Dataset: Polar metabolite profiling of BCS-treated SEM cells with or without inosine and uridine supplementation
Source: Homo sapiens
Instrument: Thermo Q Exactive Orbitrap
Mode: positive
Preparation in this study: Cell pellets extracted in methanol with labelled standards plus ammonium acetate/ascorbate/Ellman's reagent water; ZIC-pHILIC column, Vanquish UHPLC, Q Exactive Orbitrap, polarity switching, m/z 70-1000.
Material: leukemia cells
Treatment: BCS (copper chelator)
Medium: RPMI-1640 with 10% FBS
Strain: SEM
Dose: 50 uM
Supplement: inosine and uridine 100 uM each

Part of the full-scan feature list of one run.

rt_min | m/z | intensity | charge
0.11 | 161.050 | 8.6e4 | -
0.11 | 285.298 | 8.3e4 | -
0.11 | 198.001 | 8.1e4 | -
0.11 | 404.121 | 7.7e4 | -
0.11 | 341.351 | 7.1e4 | -
0.13 | 322.318 | 6.4e4 | -
0.15 | 312.182 | 1.0e5 | -
0.15 | 117.102 | 7.8e4 | -
0.15 | 148.060 | 6.4e4 | -
0.17 | 752.404 | 8.3e4 | -
0.17 | 538.163 | 7.5e4 | -
0.19 | 139.123 | 1.9e5 | -
0.19 | 299.073 | 1.1e5 | -
0.19 | 252.101 | 1.0e5 | -
0.19 | 155.045 | 8.5e4 | -
0.21 | 271.106 | 2.2e5 | -
0.21 | 271.115 | 1.4e5 | -
0.21 | 195.186 | 1.2e5 | -
0.21 | 138.066 | 1.0e5 | -
0.21 | 120.044 | 8.7e4 | -
0.21 | 445.978 | 6.0e4 | -
0.21 | 234.091 | 5.9e4 | -
0.23 | 284.082 | 1.3e5 | -
0.23 | 255.100 | 1.2e5 | -
0.23 | 319.078 | 1.2e5 | -
0.23 | 173.136 | 6.0e4 | -
0.23 | 243.206 | 5.9e4 | -
0.25 | 167.154 | 1.2e5 | -
0.25 | 223.217 | 8.3e4 | -
0.27 | 395.995 | 7.8e4 | -
0.27 | 152.070 | 5.8e4 | -
0.29 | 184.133 | 6.3e4 | -
0.29 | 185.092 | 4.8e4 | -
0.35 | 271.095 | 5.9e5 | 1
0.35 | 751.408 | 7.7e4 | -
0.37 | 686.437 | 6.1e4 | -
0.37 | 173.201 | 5.2e4 | -
0.37 | 409.311 | 4.7e4 | -
0.39 | 156.081 | 1.7e5 | -
0.39 | 269.084 | 9.4e4 | -
0.39 | 269.114 | 8.6e4 | -
0.39 | 278.120 | 5.1e4 | -
0.39 | 168.138 | 4.8e4 | -
0.39 | 372.318 | 4.3e4 | -
0.39 | 398.178 | 4.2e4 | -
0.41 | 269.087 | 8.1e4 | -
0.41 | 358.201 | 6.2e4 | -
0.41 | 331.339 | 5.2e4 | -
0.43 | 550.510 | 7.4e4 | -
0.43 | 193.122 | 5.8e4 | -
0.45 | 246.242 | 3.6e5 | -
0.45 | 145.076 | 2.2e5 | -
0.45 | 184.112 | 8.7e4 | -
0.45 | 651.470 | 6.0e4 | -
0.45 | 182.118 | 4.8e4 | -
0.47 | 330.336 | 2.2e5 | -
0.47 | 269.114 | 7.2e4 | -
0.47 | 272.185 | 6.3e4 | -
0.47 | 288.253 | 5.1e4 | -
0.47 | 137.071 | 4.3e4 | -
0.47 | 235.169 | 4.1e4 | -
0.49 | 218.211 | 2.1e5 | -
0.49 | 359.371 | 1.1e5 | -
0.49 | 367.132 | 8.1e4 | -
0.49 | 127.112 | 4.4e4 | -
0.49 | 324.216 | 4.1e4 | -
0.51 | 85.076 | 4.3e5 | -
0.51 | 103.087 | 1.3e5 | -
0.51 | 306.300 | 4.7e4 | -
0.53 | 247.246 | 5.4e4 | -
0.53 | 415.009 | 4.5e4 | -
0.53 | 621.494 | 4.2e4 | -
0.55 | 343.187 | 5.1e4 | -
0.57 | 648.517 | 7.3e4 | -
0.57 | 261.121 | 6.8e4 | -
0.57 | 537.536 | 5.1e4 | -
0.59 | 72.162 | 8.2e4 | -
0.59 | 251.000 | 5.9e4 | -
0.61 | 475.414 | 8.5e4 | -
0.61 | 151.112 | 5.4e4 | -
0.61 | 642.602 | 5.1e4 | -
0.61 | 227.200 | 5.0e4 | -
0.63 | 647.514 | 1.2e5 | -
0.63 | 413.021 | 6.1e4 | -
0.63 | 297.242 | 4.3e4 | -
0.65 | 263.081 | 1.7e5 | -
0.65 | 619.441 | 7.8e4 | -
0.65 | 215.183 | 5.5e4 | -
0.65 | 165.018 | 5.1e4 | -
0.65 | 165.127 | 4.8e4 | -
0.65 | 211.079 | 4.2e4 | -
0.67 | 651.471 | 5.3e4 | -
0.67 | 198.113 | 4.4e4 | -
0.69 | 358.367 | 4.5e5 | -
0.69 | 565.567 | 7.0e4 | -
0.69 | 701.407 | 5.1e4 | -
0.69 | 437.373 | 4.7e4 | -
0.69 | 747.608 | 4.5e4 | -
0.71 | 241.154 | 7.0e4 | -
0.71 | 258.169 | 5.4e4 | -
0.71 | 338.157 | 5.2e4 | -
0.71 | 211.096 | 5.1e4 | -
0.71 | 304.899 | 5.0e4 | -
0.73 | 85.076 | 3.5e5 | -
0.73 | 103.087 | 7.7e4 | -
0.73 | 283.190 | 6.0e4 | -
0.73 | 293.195 | 5.6e4 | -
0.73 | 220.169 | 4.3e4 | -
0.73 | 355.224 | 4.0e4 | -
0.73 | 682.421 | 3.9e4 | -
0.75 | 666.463 | 5.2e4 | -
0.75 | 277.179 | 4.7e4 | -
0.75 | 445.335 | 4.7e4 | -
0.75 | 656.582 | 4.4e4 | -
0.75 | 113.071 | 3.8e4 | -
0.77 | 124.039 | 7.2e4 | -
0.77 | 200.128 | 6.9e4 | -
0.77 | 260.185 | 6.5e4 | -
0.77 | 123.117 | 4.9e4 | -
0.77 | 71.085 | 4.6e4 | -
0.77 | 160.097 | 4.4e4 | -
0.79 | 139.075 | 5.4e4 | -
0.79 | 285.290 | 4.8e4 | -
0.81 | 71.085 | 5.2e4 | -
0.81 | 227.200 | 4.1e4 | -
0.81 | 161.132 | 3.9e4 | -
0.83 | 167.034 | 5.3e4 | -
0.83 | 372.318 | 4.4e4 | -
0.85 | 88.112 | 6.7e4 | -
0.89 | 194.154 | 4.8e4 | -
0.91 | 100.076 | 4.9e4 | -
0.91 | 658.508 | 4.7e4 | -
0.91 | 278.121 | 4.2e4 | -
0.91 | 464.373 | 3.9e4 | -
0.91 | 165.127 | 3.9e4 | -
0.93 | 85.076 | 6.6e5 | -
0.93 | 98.071 | 2.4e5 | -
0.93 | 103.087 | 2.3e5 | -
0.93 | 81.045 | 1.1e5 | -
0.93 | 191.164 | 5.7e4 | -
0.93 | 223.096 | 5.4e4 | -
0.93 | 198.112 | 5.3e4 | -
0.93 | 196.126 | 4.9e4 | -
0.93 | 154.086 | 4.8e4 | -
0.95 | 614.481 | 7.8e4 | -
0.95 | 173.201 | 5.5e4 | -
0.95 | 169.122 | 4.9e4 | -
0.95 | 81.070 | 4.6e4 | -
0.95 | 98.984 | 4.1e4 | -
0.95 | 437.373 | 4.0e4 | -
0.95 | 438.220 | 4.0e4 | -
0.97 | 370.279 | 5.8e4 | -
0.97 | 449.337 | 5.4e4 | -
0.97 | 121.101 | 4.2e4 | -
0.99 | 141.091 | 6.4e4 | -
0.99 | 354.248 | 5.4e4 | -
0.99 | 312.253 | 5.1e4 | -
0.99 | 285.205 | 4.7e4 | -
0.99 | 300.216 | 4.5e4 | -
1.01 | 147.117 | 4.7e4 | -
1.01 | 228.123 | 4.4e4 | -
1.01 | 656.581 | 4.0e4 | -
1.03 | 279.180 | 3.9e4 | -
1.05 | 489.361 | 6.0e4 | -
1.05 | 338.157 | 4.8e4 | -
1.05 | 127.112 | 4.6e4 | -
1.05 | 169.133 | 4.5e4 | -
1.05 | 311.313 | 4.2e4 | -
1.05 | 255.159 | 4.1e4 | -
1.05 | 579.535 | 4.0e4 | -
1.05 | 338.320 | 3.8e4 | -
1.07 | 184.133 | 6.3e4 | -
1.07 | 113.071 | 4.2e4 | -
1.09 | 300.201 | 1.6e5 | -
1.09 | 484.254 | 7.5e4 | -
1.09 | 343.295 | 7.1e4 | -
1.09 | 294.206 | 6.1e4 | -
1.09 | 415.211 | 5.5e4 | -
1.09 | 302.243 | 5.1e4 | -
1.09 | 445.335 | 5.0e4 | -
1.09 | 252.158 | 4.4e4 | -
1.11 | 165.018 | 7.0e4 | -
1.11 | 71.085 | 4.9e4 | -
1.11 | 186.112 | 4.8e4 | -
1.11 | 257.222 | 4.6e4 | -
1.11 | 136.076 | 4.2e4 | -
1.11 | 753.516 | 3.9e4 | -
1.13 | 193.144 | 7.1e4 | -
1.13 | 619.525 | 6.5e4 | -
1.13 | 299.257 | 5.4e4 | -
1.13 | 297.242 | 5.2e4 | -
1.13 | 254.121 | 4.5e4 | -
1.13 | 270.115 | 4.3e4 | -
1.13 | 386.326 | 4.2e4 | -
1.13 | 213.148 | 4.2e4 | -
1.13 | 212.201 | 4.1e4 | -
1.15 | 647.558 | 4.1e4 | -
1.17 | 384.295 | 9.2e4 | -
1.19 | 556.441 | 6.2e4 | -
1.19 | 227.175 | 5.3e4 | -
1.19 | 152.107 | 4.8e4 | -
1.19 | 133.086 | 4.3e4 | -
1.19 | 137.071 | 4.3e4 | -
1.19 | 138.066 | 4.1e4 | -
1.21 | 440.943 | 7.6e4 | -
1.21 | 267.195 | 7.1e4 | -
1.21 | 336.311 | 6.9e4 | -
1.21 | 244.932 | 5.1e4 | -
1.21 | 194.154 | 4.2e4 | -
1.21 | 71.085 | 4.0e4 | -
1.23 | 278.247 | 2.2e5 | -
1.23 | 190.107 | 1.1e5 | -
1.23 | 522.252 | 7.5e4 | -
1.23 | 229.143 | 5.3e4 | -
1.23 | 322.910 | 4.7e4 | -
1.23 | 415.210 | 4.7e4 | -
1.25 | 182.118 | 6.3e4 | -
1.25 | 374.362 | 5.6e4 | -
1.25 | 428.384 | 5.6e4 | -
1.25 | 114.055 | 4.8e4 | -
1.25 | 548.229 | 4.7e4 | -
1.25 | 240.159 | 4.2e4 | -
1.25 | 279.179 | 4.1e4 | -
1.27 | 647.502 | 9.2e4 | 1
1.27 | 193.122 | 5.9e4 | -
1.27 | 277.179 | 4.9e4 | -
1.27 | 156.081 | 4.9e4 | -
1.29 | 85.076 | 4.1e5 | -
1.29 | 158.081 | 5.1e4 | -
1.29 | 600.467 | 5.0e4 | -
1.29 | 172.116 | 4.8e4 | -
1.31 | 135.101 | 8.3e4 | -
1.31 | 326.253 | 5.5e4 | -
1.31 | 169.033 | 4.9e4 | -
1.31 | 651.470 | 4.8e4 | -
1.31 | 709.514 | 4.8e4 | -
1.31 | 243.206 | 4.6e4 | -
1.33 | 512.415 | 7.5e4 | -
1.33 | 253.216 | 5.4e4 | -
1.33 | 438.220 | 4.4e4 | -
1.35 | 282.132 | 6.0e4 | -
1.35 | 658.508 | 5.0e4 | -
1.35 | 294.227 | 4.4e4 | -
1.35 | 169.122 | 4.1e4 | -
1.37 | 533.388 | 8.5e4 | -
1.37 | 150.112 | 6.5e4 | -
1.37 | 115.075 | 6.5e4 | -
1.37 | 144.138 | 6.1e4 | -
1.37 | 224.164 | 6.0e4 | -
1.37 | 164.067 | 5.7e4 | -
1.37 | 89.060 | 5.5e4 | -
1.37 | 434.311 | 5.5e4 | -
1.37 | 377.325 | 5.1e4 | -
1.37 | 360.237 | 4.6e4 | -
1.37 | 170.081 | 4.5e4 | -
1.37 | 300.216 | 4.1e4 | -
1.39 | 138.055 | 8.8e4 | -
1.39 | 403.232 | 6.3e4 | -
1.39 | 273.253 | 5.3e4 | -
1.39 | 160.097 | 4.9e4 | -
1.39 | 702.535 | 4.7e4 | -
1.39 | 367.268 | 4.7e4 | -
1.39 | 763.599 | 4.5e4 | -
1.39 | 249.185 | 4.3e4 | -
1.39 | 136.076 | 4.0e4 | -
1.41 | 476.306 | 1.1e5 | -
1.41 | 112.076 | 6.8e4 | -
1.41 | 100.076 | 6.2e4 | -
1.41 | 535.176 | 6.1e4 | -
1.41 | 293.195 | 5.8e4 | -
1.41 | 329.153 | 5.5e4 | -
1.41 | 398.178 | 5.2e4 | -
1.41 | 448.363 | 5.2e4 | -
1.41 | 71.085 | 4.9e4 | -
1.41 | 163.050 | 4.6e4 | -
1.43 | 388.253 | 1.6e5 | -
1.43 | 120.065 | 1.3e5 | -
1.43 | 116.071 | 8.2e4 | -
1.43 | 520.333 | 6.1e4 | -
1.43 | 279.251 | 5.3e4 | -
1.43 | 294.206 | 4.9e4 | -
1.43 | 483.408 | 4.9e4 | -
1.45 | 432.280 | 1.2e5 | -
1.45 | 93.021 | 5.8e4 | -
1.45 | 171.102 | 5.8e4 | -
1.45 | 796.540 | 5.0e4 | -
1.45 | 151.112 | 4.7e4 | -
1.47 | 237.169 | 7.4e4 | -
1.47 | 797.623 | 4.8e4 | -
1.47 | 647.558 | 4.3e4 | -
1.47 | 188.092 | 4.1e4 | -
1.49 | 133.079 | 6.5e4 | -
1.51 | 344.227 | 1.3e5 | -
1.51 | 227.128 | 7.4e4 | -
1.51 | 319.284 | 5.3e4 | -
1.51 | 366.320 | 4.5e4 | -
1.53 | 844.434 | 6.4e4 | -
1.53 | 125.096 | 5.4e4 | -
1.53 | 127.112 | 5.3e4 | -
1.53 | 90.091 | 4.3e4 | -
1.53 | 114.055 | 4.3e4 | -
1.53 | 355.223 | 4.2e4 | -
1.55 | 71.939 | 7.2e5 | -
1.55 | 256.175 | 1.1e5 | -
1.55 | 162.091 | 4.9e4 | -
1.55 | 298.127 | 4.4e4 | -
1.55 | 133.086 | 4.2e4 | -
1.55 | 376.318 | 3.9e4 | -
1.57 | 98.071 | 2.7e5 | -
1.57 | 101.071 | 2.5e5 | -
1.57 | 140.082 | 1.2e5 | -
1.57 | 99.055 | 7.4e4 | -
1.57 | 167.107 | 7.3e4 | -
1.57 | 175.090 | 4.6e4 | -
1.57 | 354.248 | 4.6e4 | -
1.57 | 198.113 | 4.2e4 | -
1.59 | 85.076 | 3.9e5 | -
1.59 | 131.162 | 1.3e5 | -
1.59 | 103.087 | 9.3e4 | -
1.59 | 261.242 | 6.2e4 | -
1.59 | 249.185 | 4.2e4 | -
1.59 | 98.984 | 4.2e4 | -
1.61 | 123.092 | 1.3e5 | -
1.61 | 283.175 | 1.0e5 | -
1.61 | 290.240 | 7.8e4 | -
1.61 | 343.187 | 5.4e4 | -
1.61 | 301.089 | 5.0e4 | -
1.61 | 214.144 | 5.0e4 | -
1.61 | 185.117 | 4.9e4 | -
1.61 | 312.253 | 4.7e4 | -
1.63 | 708.484 | 9.6e4 | -
1.63 | 130.086 | 6.0e4 | -
1.63 | 299.257 | 5.7e4 | -
1.63 | 306.300 | 4.0e4 | -
1.65 | 368.263 | 7.3e4 | -
1.65 | 240.152 | 6.2e4 | -
1.65 | 294.227 | 4.3e4 | -
1.65 | 212.173 | 4.3e4 | -
1.65 | 651.471 | 4.3e4 | -
1.67 | 195.123 | 5.1e5 | -
1.67 | 156.102 | 1.0e5 | -
1.67 | 312.126 | 7.2e4 | -
1.67 | 172.097 | 6.1e4 | -
1.67 | 211.133 | 5.8e4 | -
1.67 | 579.534 | 5.8e4 | -
1.67 | 240.143 | 4.2e4 | -
1.69 | 328.295 | 9.8e4 | -
1.69 | 152.047 | 8.2e4 | -
1.71 | 614.570 | 9.3e4 | -
1.75 | 884.543 | 2.5e5 | -
1.75 | 909.545 | 1.4e5 | -
1.77 | 385.273 | 3.4e5 | -
1.77 | 776.553 | 2.1e5 | -
1.81 | 789.544 | 6.7e5 | -
1.81 | 625.518 | 6.6e5 | -
1.81 | 833.063 | 6.4e5 | -
1.81 | 846.575 | 5.7e5 | -
1.81 | 825.065 | 5.1e5 | 2
1.81 | 810.550 | 5.0e5 | 2
1.81 | 907.605 | 3.1e5 | -
1.81 | 644.107 | 3.0e5 | -
1.81 | 830.578 | 2.9e5 | -
1.81 | 885.366 | 2.9e5 | -
1.83 | 802.551 | 5.2e5 | -
1.83 | 673.457 | 4.1e5 | -
1.83 | 902.393 | 4.0e5 | -
1.83 | 781.039 | 4.0e5 | -
1.83 | 853.094 | 3.8e5 | -
1.83 | 921.116 | 3.4e5 | -
1.85 | 868.590 | 6.0e5 | 2
1.85 | 676.301 | 5.1e5 | -
1.85 | 816.567 | 5.1e5 | -
1.85 | 836.048 | 5.1e5 | 2
1.85 | 783.524 | 4.8e5 | 2
1.85 | 725.483 | 4.7e5 | -
1.85 | 883.607 | 4.5e5 | -
1.85 | 885.546 | 4.3e5 | -
1.85 | 839.080 | 4.2e5 | -
1.85 | 874.607 | 3.4e5 | -
1.85 | 896.620 | 3.4e5 | 2
1.85 | 759.026 | 3.0e5 | -
1.87 | 512.845 | 8.0e5 | -
1.87 | 824.564 | 7.2e5 | -
1.87 | 645.428 | 6.7e5 | -
1.87 | 583.051 | 6.5e5 | -
1.87 | 568.376 | 6.4e5 | 3
1.87 | 633.077 | 6.1e5 | -
1.87 | 612.735 | 5.8e5 | -
1.87 | 877.088 | 5.6e5 | 2
1.87 | 597.727 | 5.4e5 | -
1.87 | 805.535 | 5.0e5 | 2
1.87 | 603.534 | 4.4e5 | -
1.87 | 691.312 | 4.3e5 | -
1.87 | 742.535 | 4.3e5 | -
1.87 | 703.471 | 4.1e5 | -
1.87 | 717.485 | 3.9e5 | -
1.89 | 815.515 | 7.5e5 | 2
1.89 | 342.190 | 7.2e5 | -
1.89 | 769.509 | 6.5e5 | -
1.89 | 838.555 | 5.9e5 | 1
